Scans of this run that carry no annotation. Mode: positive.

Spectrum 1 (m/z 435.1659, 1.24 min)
Mz = [111.0167,229.0797,197.1284,125.0317,199.0317,198.1320,83.0213];
int = [100,52,38,12,9,9,4];

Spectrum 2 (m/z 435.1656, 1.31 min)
Mz = [111.0163,229.0794,197.1284,125.0325,199.0321,230.0805,198.1308];
int = [100,67,20,11,9,7,4];

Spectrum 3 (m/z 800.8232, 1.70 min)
Mz = [280.0966,540.2122,540.7133,345.0761,410.1546,541.2137,281.0992,363.0875,283.1050,410.6568,605.1931];
int = [100,23,12,9,9,8,7,6,6,4,3];

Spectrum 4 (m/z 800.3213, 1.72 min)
Mz = [280.0961,540.2112,540.7139,345.0757,410.1542,541.2136,281.0986,363.0852,410.6557,605.1893];
int = [100,26,14,9,8,7,6,5,4,4];

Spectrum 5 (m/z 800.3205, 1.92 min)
Mz = [280.0964,540.2117,540.7142,410.1545,281.0990,541.2154,410.6565];
int = [100,21,14,10,7,5,4];

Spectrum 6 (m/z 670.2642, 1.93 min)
Mz = [280.0962,410.1541,410.6576,540.2132,281.0976,261.1238,540.7110];
int = [100,33,18,8,7,5,4];

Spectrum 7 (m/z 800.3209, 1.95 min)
Mz = [280.0965,540.2125,540.7133,281.0988,410.1541,541.2140];
int = [100,16,10,7,7,4];

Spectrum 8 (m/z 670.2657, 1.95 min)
Mz = [280.0964,410.1540,410.6552,540.2109,281.0984,411.1538,540.7125,261.1239];
int = [100,38,13,8,6,4,4,3];

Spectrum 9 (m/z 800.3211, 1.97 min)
Mz = [280.0966,540.2117,540.7137,410.1542,281.0991,541.2136];
int = [100,14,9,6,6,3];

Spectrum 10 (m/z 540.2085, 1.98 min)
Mz = [283.1049,280.0962,345.0742,284.1079,410.1536,261.1240,299.0697,335.0897,317.0809,363.0846];
int = [100,29,10,9,8,8,6,5,4,4];

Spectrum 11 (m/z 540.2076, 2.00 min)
Mz = [283.1053,280.0972,345.0766,299.0713,284.1082,335.0900,317.0801,261.1236,363.0891,410.1571];
int = [100,26,11,11,7,7,7,6,5,4];

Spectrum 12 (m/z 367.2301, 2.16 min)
Mz = [185.1278,183.1125,155.1180,86.0967,186.1313,157.1338,140.1071,127.1229];
int = [100,34,20,17,7,7,6,4];

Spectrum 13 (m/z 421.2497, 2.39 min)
Mz = [185.1281,183.1122,86.0965,211.1433,186.1306,155.1179,157.1326,140.1068,112.1121,163.0594,186.0526];
int = [100,18,15,13,12,8,6,6,4,4,3];

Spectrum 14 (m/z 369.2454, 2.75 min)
Mz = [185.1276,186.1304,183.1123,86.0959,140.1070,155.1174,114.0911,112.1115];
int = [100,14,11,10,9,5,4,4];

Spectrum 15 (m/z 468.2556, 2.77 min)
Mz = [258.1228,259.1255,230.1280,211.1440,120.0809,130.0641,261.1234];
int = [100,16,10,8,7,6,4];

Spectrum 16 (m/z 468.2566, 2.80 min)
Mz = [258.1230,259.1254,211.1442,230.1280,120.0804,130.0648,261.1244];
int = [100,17,14,13,12,6,5];

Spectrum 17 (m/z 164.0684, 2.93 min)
Mz = [164.0699,121.0520,146.0604,120.0438,91.0537,108.0444,136.0755,95.0362,149.0467,96.0440,122.0586,127.0264];
int = [100,13,10,10,7,6,6,6,4,4,4,4];

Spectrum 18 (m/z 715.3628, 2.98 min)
Mz = [313.1071,331.1182,295.0966,505.2335,523.2427,314.1092,506.2368,296.0992,332.1207,84.9594];
int = [100,78,69,61,26,16,13,10,9,5];

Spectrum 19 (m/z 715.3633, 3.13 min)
Mz = [313.1074,295.0972,331.1174,296.0994,314.1100,267.1017,249.0908,84.9597,505.2323,285.1126,332.1206];
int = [100,94,35,17,17,9,9,7,6,6,5];

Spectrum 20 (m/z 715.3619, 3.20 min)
Mz = [313.1074,295.0966,331.1180,505.2338,523.2422,506.2375,314.1108,332.1212,296.1012,267.0999,285.1120,84.9592];
int = [100,80,76,68,27,16,13,13,12,7,6,5];

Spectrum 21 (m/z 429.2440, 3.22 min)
Mz = [211.1438,219.1120,212.1464,233.1256,220.1058,86.0966,183.1491];
int = [100,11,11,9,8,5,5];

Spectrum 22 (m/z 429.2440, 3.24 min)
Mz = [211.1433,212.1480,219.1122,220.1052,183.1497,233.1264,120.0802,86.0960];
int = [100,11,11,6,6,5,5,4];

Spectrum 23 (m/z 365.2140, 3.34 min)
Mz = [183.1125,155.1172,127.1228,211.1432,184.1156,86.0975];
int = [100,55,21,17,9,4];

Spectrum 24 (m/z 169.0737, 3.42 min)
Mz = [169.0756,115.0543,142.0659];
int = [100,15,3];

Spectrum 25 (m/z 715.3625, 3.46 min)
Mz = [313.1068,295.0962,331.1172,505.2327,523.2432,506.2368,314.1102,296.0994,332.1201,84.9597,524.2477,285.1117,507.2398,267.1012,249.0908];
int = [100,86,63,62,25,15,13,11,10,7,6,5,4,4,4];

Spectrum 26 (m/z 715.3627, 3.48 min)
Mz = [313.1068,295.0959,331.1176,505.2318,523.2428,506.2341,314.1095,296.0982,84.9596,332.1204,524.2465,249.0898,285.1127,267.1009,303.1214];
int = [100,77,77,69,26,20,11,10,9,8,6,6,5,4,3];

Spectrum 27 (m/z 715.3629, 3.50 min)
Mz = [313.1070,295.0961,331.1175,505.2327,523.2436,506.2364,314.1099,296.0994,332.1200,524.2482,267.1013,249.0910,84.9601,303.1216];
int = [100,81,64,63,24,19,12,10,8,6,5,5,5,4];

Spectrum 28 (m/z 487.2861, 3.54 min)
Mz = [211.1435,277.1533,212.1470,136.0755,86.0965,485.2499,183.1494,278.1586];
int = [100,24,11,7,5,4,4,4];

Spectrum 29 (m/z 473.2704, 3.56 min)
Mz = [211.1432,263.1383,212.1463,136.0751,183.1480,264.1398,261.1227,107.0489];
int = [100,28,12,10,7,4,4,3];

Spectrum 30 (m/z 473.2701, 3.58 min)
Mz = [211.1432,263.1385,212.1469,136.0751,183.1485,264.1430];
int = [100,21,10,9,5,4];

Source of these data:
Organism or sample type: Burkholderia
Acquired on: impact
Time: 48 h
Medium: LB
Extract: ethyl acetate
Title: Burkholderia trimethoprim LB
Keywords: Burkholderia, Trimethoprim
